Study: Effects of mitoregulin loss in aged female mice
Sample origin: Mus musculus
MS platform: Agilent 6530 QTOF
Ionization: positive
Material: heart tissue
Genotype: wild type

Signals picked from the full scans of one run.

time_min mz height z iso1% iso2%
0.84 528.383 5.1e3 - - -
0.84 1095.741 4.1e3 1 69 -
0.84 482.237 3.8e3 - - -
0.84 493.260 3.3e3 - - -
0.84 472.256 2.5e3 - - -
0.84 1089.672 2.3e3 - - -
0.84 655.428 1.8e3 - - -
0.85 125.015 6.6e3 - - -
0.85 376.269 6.6e3 - - -
0.85 787.460 6.4e3 1 46 -
0.85 570.388 3.5e3 2 50 -
0.85 362.247 3.2e3 - - -
0.85 299.150 2.3e3 - - -
0.85 483.341 2.3e3 - - -
0.85 449.257 2.2e3 - - -
0.86 337.106 6.8e3 - - -
0.86 444.247 5.6e3 - - -
0.86 413.934 4.9e3 - - -
0.86 406.294 4.6e3 - - -
0.86 1064.566 3.8e3 1 59 -
0.86 333.163 3.0e3 - - -
0.86 220.097 2.5e3 - - -
0.86 228.228 2.5e3 - - -
0.86 321.893 2.3e3 - - -
0.86 127.013 2.3e3 - - -
0.86 572.271 2.0e3 - - -
0.86 540.264 2.0e3 - - -
0.86 252.677 1.8e3 - - -
0.87 207.056 1.9e4 1 14 35
0.87 920.524 1.9e4 1 50 23
0.87 365.920 1.8e4 3 71 -
0.87 404.268 1.6e4 - - -
0.87 926.595 1.5e4 1 55 -
0.87 781.389 1.3e4 1 42 20
0.87 757.448 1.2e4 1 41 -
0.87 535.824 9.9e3 2 65 -
0.87 620.397 8.5e3 2 72 -
0.87 342.876 6.9e3 - - -
0.87 288.217 5.6e3 - - -
0.87 670.908 4.3e3 - - -
0.87 405.277 3.4e3 - - -
0.87 409.245 3.2e3 - - -
0.87 876.499 3.2e3 - - -
0.87 408.271 2.6e3 - - -
0.87 1070.636 2.6e3 - - -
0.87 765.418 2.4e3 - - -
0.87 482.838 2.0e3 - - -
0.87 506.803 1.9e3 - - -
0.87 149.070 1.9e3 - - -
0.88 165.048 2.6e4 1 9 -
0.88 226.081 2.4e4 1 14 -
0.88 264.202 8.0e3 2 40 -
0.88 280.188 6.7e3 - - -
0.88 379.229 5.9e3 2 46 -
0.88 343.219 4.9e3 - - -
0.88 887.476 4.6e3 - - -
0.88 904.550 3.6e3 1 52 -
0.88 258.180 3.4e3 - - -
0.88 402.284 2.9e3 - - -
0.88 332.236 2.0e3 - - -
0.88 458.793 2.0e3 - - -
0.90 838.543 2.4e4 1 48 23
0.90 611.391 1.6e4 - - -
0.90 576.370 1.5e4 2 71 -
0.90 428.229 8.3e3 - - -
0.90 1195.756 8.1e3 1 70 29
0.90 612.241 7.5e3 1 36 -
0.90 528.377 5.8e3 - - -
0.90 237.105 4.5e3 - - -
0.90 310.202 4.1e3 - - -
0.90 511.377 4.0e3 - - -
0.90 329.063 3.5e3 - - -
0.90 251.121 2.8e3 - - -
0.90 337.572 2.3e3 - - -
0.90 296.183 1.9e3 - - -
0.91 468.199 1.7e4 - - -
0.91 384.583 6.5e3 - - -
0.91 612.386 6.4e3 - - -
0.91 263.686 6.2e3 - - -
0.91 670.407 5.8e3 - - -
0.91 374.227 3.9e3 - - -
0.91 216.193 3.5e3 - - -
0.91 334.235 3.4e3 - - -
0.91 444.744 2.4e3 - - -
0.92 574.286 2.4e4 1 30 -
0.92 399.593 1.8e4 3 41 -
0.92 388.243 1.4e4 - - -
0.92 469.330 9.2e3 - - -
0.92 515.350 7.7e3 - - -
0.92 405.795 7.4e3 - - -
0.92 314.230 7.3e3 - - -
0.92 279.195 6.6e3 - - -
0.92 452.239 4.5e3 - - -
0.92 284.182 2.9e3 - - -
0.92 755.433 2.5e3 - - -
0.92 565.307 2.3e3 - - -
0.92 476.329 2.3e3 - - -
0.92 888.479 2.2e3 - - -
0.93 403.931 1.2e4 - - -
0.93 282.147 9.5e3 - - -
0.93 471.188 8.0e3 1 31 -
0.93 315.059 4.3e3 - - -
0.93 447.276 3.7e3 3 66 -
0.93 465.301 3.5e3 - - -
0.93 280.521 3.2e3 - - -
0.93 274.191 3.0e3 - - -
0.93 466.274 2.6e3 - - -
0.93 200.165 2.4e3 - - -
0.93 397.243 2.3e3 - - -
0.93 308.134 2.3e3 - - -
0.94 226.180 2.3e4 1 21 -
0.94 337.233 7.5e3 - - -
0.94 581.379 6.9e3 1 42 -
0.94 533.368 5.2e3 2 62 -
0.94 671.415 4.1e3 - - -
0.94 393.246 3.9e3 - - -
0.94 625.440 3.9e3 - - -
0.94 294.129 3.6e3 - - -
0.94 378.224 2.8e3 - - -
0.95 171.148 1.2e4 - - -
0.95 345.235 5.2e3 - - -
0.95 245.195 4.9e3 - - -
0.95 539.386 4.6e3 2 63 -
0.95 881.552 3.8e3 - - -
0.95 470.328 3.3e3 - - -
0.95 456.187 3.0e3 - - -
0.95 448.230 3.0e3 - - -
0.95 484.826 2.8e3 - - -
0.95 593.338 2.6e3 - - -
0.95 785.481 2.3e3 - - -
0.95 685.461 2.3e3 - - -
0.97 321.223 1.9e4 2 43 -
0.97 277.104 8.8e3 - - -
0.97 517.356 8.6e3 2 62 -
0.97 370.745 3.2e3 - - -
0.97 251.185 2.8e3 - - -
0.97 451.256 2.5e3 - - -
0.98 677.413 8.4e3 2 81 -
0.98 502.303 6.3e3 - - -
0.98 235.172 6.2e3 - - -
0.98 374.222 4.9e3 - - -
0.98 299.208 4.7e3 - - -
0.98 214.179 3.9e3 - - -
0.98 597.407 3.7e3 - - -
0.98 589.383 2.4e3 - - -
0.98 189.055 2.3e3 - - -
0.98 449.287 2.2e3 - - -
0.99 429.237 1.7e4 2 45 -
0.99 585.835 8.9e3 1 32 -
0.99 1040.626 5.7e3 1 52 -
0.99 329.207 5.0e3 - - -
0.99 451.945 3.9e3 - - -
0.99 895.420 3.6e3 - - -
0.99 492.802 3.0e3 - - -
0.99 508.995 2.3e3 - - -
1.00 857.464 2.0e4 1 49 16
1.00 520.818 1.6e4 2 66 -
1.00 657.398 9.3e3 1 34 -
1.00 256.189 5.3e3 - - -
1.00 343.220 4.2e3 - - -
1.00 252.081 2.7e3 - - -
1.00 419.274 2.2e3 - - -
1.01 1026.611 2.7e4 1 59 20
1.01 437.269 2.4e4 3 75 -
1.01 751.378 1.5e4 1 41 17
1.01 235.090 7.9e3 - - -
1.01 633.388 7.6e3 2 75 -
1.01 376.264 6.4e3 - - -
1.01 735.404 6.0e3 1 39 -
1.01 798.537 4.5e3 - - -
1.01 422.594 3.9e3 3 78 -
1.01 542.001 3.1e3 - - -
1.01 384.279 3.1e3 - - -
1.01 467.148 2.9e3 - - -
1.01 266.517 2.2e3 - - -
1.01 592.840 2.1e3 - - -
1.03 164.040 1.5e4 - - -
1.03 267.154 6.4e3 - - -
1.03 323.474 4.7e3 - - -
1.03 404.600 4.3e3 - - -
1.03 268.148 3.0e3 - - -
1.03 546.338 2.7e3 - - -
1.03 547.885 2.5e3 - - -
1.03 495.337 2.1e3 - - -
1.04 645.939 2.1e4 2 79 -
1.04 250.178 2.0e4 1 23 -
1.04 229.194 1.1e4 - - -
1.04 1121.720 7.7e3 1 66 31
1.04 292.194 7.4e3 2 32 -
1.04 292.444 5.5e3 - - -
1.04 1209.771 4.3e3 1 62 -
1.04 511.370 3.3e3 - - -
1.04 752.507 3.2e3 - - -
1.04 814.545 3.0e3 - - -
1.04 315.297 2.7e3 - - -
1.04 800.521 2.2e3 - - -
1.05 374.580 2.6e4 3 68 -
1.05 254.094 1.1e4 - - -
1.05 606.395 9.6e3 - - -
1.05 345.224 5.2e3 - - -
